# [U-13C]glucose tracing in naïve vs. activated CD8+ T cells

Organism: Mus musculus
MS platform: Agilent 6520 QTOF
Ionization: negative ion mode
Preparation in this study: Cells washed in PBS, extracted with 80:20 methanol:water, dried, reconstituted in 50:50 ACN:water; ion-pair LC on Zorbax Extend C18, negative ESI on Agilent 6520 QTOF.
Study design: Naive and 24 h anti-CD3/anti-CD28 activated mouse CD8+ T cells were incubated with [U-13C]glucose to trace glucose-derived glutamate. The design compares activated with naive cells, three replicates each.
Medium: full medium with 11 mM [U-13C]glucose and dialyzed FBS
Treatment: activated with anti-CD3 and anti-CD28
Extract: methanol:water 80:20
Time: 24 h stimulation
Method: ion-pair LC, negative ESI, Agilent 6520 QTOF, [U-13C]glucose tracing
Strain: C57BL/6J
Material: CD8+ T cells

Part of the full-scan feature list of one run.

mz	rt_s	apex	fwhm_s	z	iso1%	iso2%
529.027	212	1.3e3	11	-	-	-
237.000	212	2.1e3	9	-	-	-
231.001	212	1.9e3	4	-	-	-
347.007	212	1.7e3	9	-	-	-
283.011	212	1.6e3	4	-	-	-
283.008	213	1.7e3	9	-	-	-
102.027	213	3.9e3	23	-	-	-
309.004	213	3.1e3	67	-	-	-
265.001	213	2.3e3	4	-	-	-
423.013	213	2.1e3	15	-	-	-
165.018	213	1.9e3	8	-	-	-
315.007	213	1.8e3	7	-	-	-
519.026	213	1.6e3	15	-	-	-
103.030	213	2.4e3	16	-	-	-
359.011	213	2.4e3	27	-	-	-
187.045	213	1.9e3	9	-	-	-
263.011	213	1.6e3	5	-	-	-
415.022	213	1.6e3	2	-	-	-
497.023	213	1.4e3	3	-	-	-
165.014	213	2.1e3	4	-	-	-
271.007	213	1.5e3	5	-	-	-
541.028	213	1.2e3	3	-	-	-
509.028	213	1.2e3	5	-	-	-
349.014	214	2.3e3	10	1	14	109
287.006	214	2.0e3	5	-	-	-
419.021	214	2.0e3	2	-	-	-
230.054	214	1.7e3	10	-	-	-
131.034	214	1.6e3	3	-	-	-
189.027	214	1.5e3	7	-	-	-
162.991	214	4.2e3	8	-	-	-
279.061	214	2.4e3	30	-	-	-
104.033	214	2.2e3	24	-	-	-
303.008	214	2.0e3	7	-	-	-
433.018	214	2.0e3	11	-	-	-
170.994	214	1.8e3	7	-	-	-
255.009	214	1.6e3	4	-	-	-
485.023	214	1.5e3	22	-	-	-
211.001	214	1.4e3	4	-	-	-
133.009	214	1.3e3	2	-	-	-
186.997	214	1.3e3	1	-	-	-
343.009	214	2.4e3	12	-	-	-
395.017	214	2.1e3	15	-	-	-
393.012	214	1.9e3	3	-	-	-
279.003	214	1.8e3	2	-	-	-
345.014	214	1.8e3	9	-	-	-
479.024	214	1.6e3	15	-	-	-
233.008	214	1.4e3	1	-	-	-
205.011	214	1.3e3	4	-	-	-
197.003	214	1.2e3	10	-	-	-
329.007	214	2.0e3	11	-	-	-
469.024	214	1.9e3	10	-	-	-
527.030	214	1.5e3	10	-	-	-
135.971	214	1.4e3	10	-	-	-
595.029	214	1.2e3	10	-	-	-
118.993	215	3.6e3	11	-	-	-
383.016	215	2.0e3	17	-	-	-
281.010	215	1.8e3	3	-	-	-
397.015	215	1.7e3	7	-	-	-
501.024	215	1.5e3	7	-	-	-
503.021	215	1.3e3	3	-	-	-
101.933	215	2.5e3	22	-	-	-
435.016	215	1.8e3	42	-	-	-
551.027	215	1.4e3	8	-	-	-
519.031	215	1.3e3	2	-	-	-
511.031	215	1.3e3	2	-	-	-
175.006	215	1.3e3	5	-	-	-
401.016	215	2.3e3	10	-	-	-
273.014	215	2.1e3	4	-	-	-
385.011	215	2.0e3	28	-	-	-
143.034	215	1.8e3	5	-	-	-
279.001	215	1.6e3	3	-	-	-
447.023	215	1.6e3	9	-	-	-
493.023	215	1.5e3	12	-	-	-
191.010	215	1.5e3	7	-	-	-
241.007	215	2.9e3	13	-	-	-
333.012	215	2.1e3	2	-	-	-
269.002	216	2.5e3	13	-	-	-
275.002	216	1.8e3	2	-	-	-
403.016	216	1.8e3	17	-	-	-
415.017	216	1.6e3	2	-	-	-
311.012	216	1.5e3	2	-	-	-
511.024	216	1.4e3	7	-	-	-
553.030	216	1.3e3	33	-	-	-
248.998	216	3.0e3	4	-	-	-
247.004	216	2.1e3	16	-	-	-
365.016	216	1.7e3	17	-	-	-
427.028	216	1.5e3	3	-	-	-
341.010	216	3.0e3	40	-	-	-
253.001	216	2.0e3	11	-	-	-
423.019	216	2.0e3	9	-	-	-
229.006	216	1.7e3	6	-	-	-
307.006	216	2.5e3	8	-	-	-
431.017	217	2.4e3	30	-	-	-
230.056	217	2.1e3	10	-	-	-
295.014	217	2.0e3	12	-	-	-
223.004	217	1.9e3	6	-	-	-
441.019	217	1.9e3	10	-	-	-
212.998	217	1.7e3	6	-	-	-
231.009	217	1.6e3	2	-	-	-
168.996	217	1.5e3	8	-	-	-
242.999	217	1.5e3	9	-	-	-
491.031	217	1.4e3	3	-	-	-
587.033	217	1.2e3	28	-	-	-
114.996	217	2.9e3	18	-	-	-
363.020	217	2.2e3	23	-	-	-
473.020	217	1.8e3	23	-	-	-
457.023	217	1.7e3	9	-	-	-
429.024	217	1.5e3	2	-	-	-
170.996	217	1.4e3	3	-	-	-
145.924	217	1.4e3	15	-	-	-
285.005	217	3.1e3	12	-	-	-
134.963	217	2.5e3	10	-	-	-
525.027	217	1.3e3	17	-	-	-
150.028	217	4.6e3	7	-	-	-
289.009	217	2.0e3	2	-	-	-
187.048	217	1.9e3	5	-	-	-
495.028	217	1.9e3	23	-	-	-
257.005	217	1.7e3	15	-	-	-
501.031	217	1.5e3	4	-	-	-
569.028	217	1.3e3	6	-	-	-
241.010	218	3.0e3	26	-	-	-
299.016	218	2.8e3	8	-	-	-
405.018	218	2.6e3	34	-	-	-
265.150	218	2.5e3	6	1	22	-
445.026	218	1.9e3	7	-	-	-
151.039	218	1.2e3	2	-	-	-
287.009	218	1.9e3	5	-	-	-
467.018	218	1.7e3	18	-	-	-
293.006	218	1.4e3	3	-	-	-
265.003	218	1.9e3	6	-	-	-
491.024	218	1.6e3	5	-	-	-
501.024	218	1.6e3	6	-	-	-
371.012	218	1.6e3	1	-	-	-
529.029	218	1.6e3	22	-	-	-
489.024	218	1.5e3	25	-	-	-
507.021	218	1.5e3	22	-	-	-
527.035	218	1.5e3	6	-	-	-
571.031	218	1.2e3	28	-	-	-
601.031	218	1.2e3	15	-	-	-
449.017	218	2.1e3	16	1	17	-
229.005	218	1.6e3	5	-	-	-
533.027	218	1.4e3	17	-	-	-
515.028	218	1.4e3	8	-	-	-
301.013	219	2.1e3	7	-	-	-
401.020	219	2.0e3	6	-	-	-
193.002	219	1.7e3	1	-	-	-
329.014	219	1.7e3	2	-	-	-
397.020	219	1.7e3	2	-	-	-
165.012	219	1.6e3	3	-	-	-
419.017	219	2.1e3	4	-	-	-
481.018	219	2.0e3	5	1	22	-
513.027	219	1.9e3	40	-	-	-
415.022	219	1.8e3	3	-	-	-
251.007	219	1.8e3	9	-	-	-
205.016	219	1.2e3	2	-	-	-
215.003	219	1.2e3	3	-	-	-
347.012	219	1.8e3	5	-	-	-
447.020	219	1.7e3	8	-	-	-
487.023	219	1.7e3	32	-	-	-
505.024	219	1.5e3	28	-	-	-
116.003	219	1.2e3	25	-	-	-
197.006	219	1.2e3	5	-	-	-
287.008	219	2.2e3	14	-	-	-
343.011	219	1.9e3	27	-	-	-
289.011	219	1.9e3	4	-	-	-
429.019	219	1.7e3	24	-	-	-
535.028	219	1.3e3	9	-	-	-
543.033	219	1.3e3	9	-	-	-
162.996	220	2.9e3	7	-	-	-
327.011	220	2.0e3	6	-	-	-
353.010	220	2.0e3	14	-	-	-
263.011	220	1.5e3	2	-	-	-
233.008	220	1.3e3	3	-	-	-
583.036	220	1.2e3	9	-	-	-
235.005	220	2.4e3	12	-	-	-
319.011	220	2.0e3	3	-	-	-
389.014	220	1.9e3	18	-	-	-
467.020	220	1.7e3	12	-	-	-
239.000	220	1.3e3	2	-	-	-
525.024	220	1.3e3	1	-	-	-
135.008	220	1.2e3	9	-	-	-
317.010	220	3.3e3	37	-	-	-
249.005	220	3.2e3	5	-	-	-
237.003	220	2.2e3	4	-	-	-
273.019	220	2.2e3	2	-	-	-
305.014	220	2.0e3	10	-	-	-
329.010	220	1.9e3	7	-	-	-
377.014	220	1.8e3	15	-	-	-
275.007	220	1.6e3	4	-	-	-
134.052	220	1.2e3	13	-	-	-
316.940	220	1.2e3	7	-	-	-
217.018	220	2.8e3	16	-	-	-
455.018	220	2.2e3	47	-	-	-
387.017	220	2.1e3	26	-	-	-
144.041	220	1.9e3	23	-	-	-
189.036	220	1.7e3	2	-	-	-
497.025	220	1.5e3	10	-	-	-
170.998	220	1.4e3	5	-	-	-
569.037	220	1.2e3	3	-	-	-
335.006	220	2.7e3	38	-	-	-
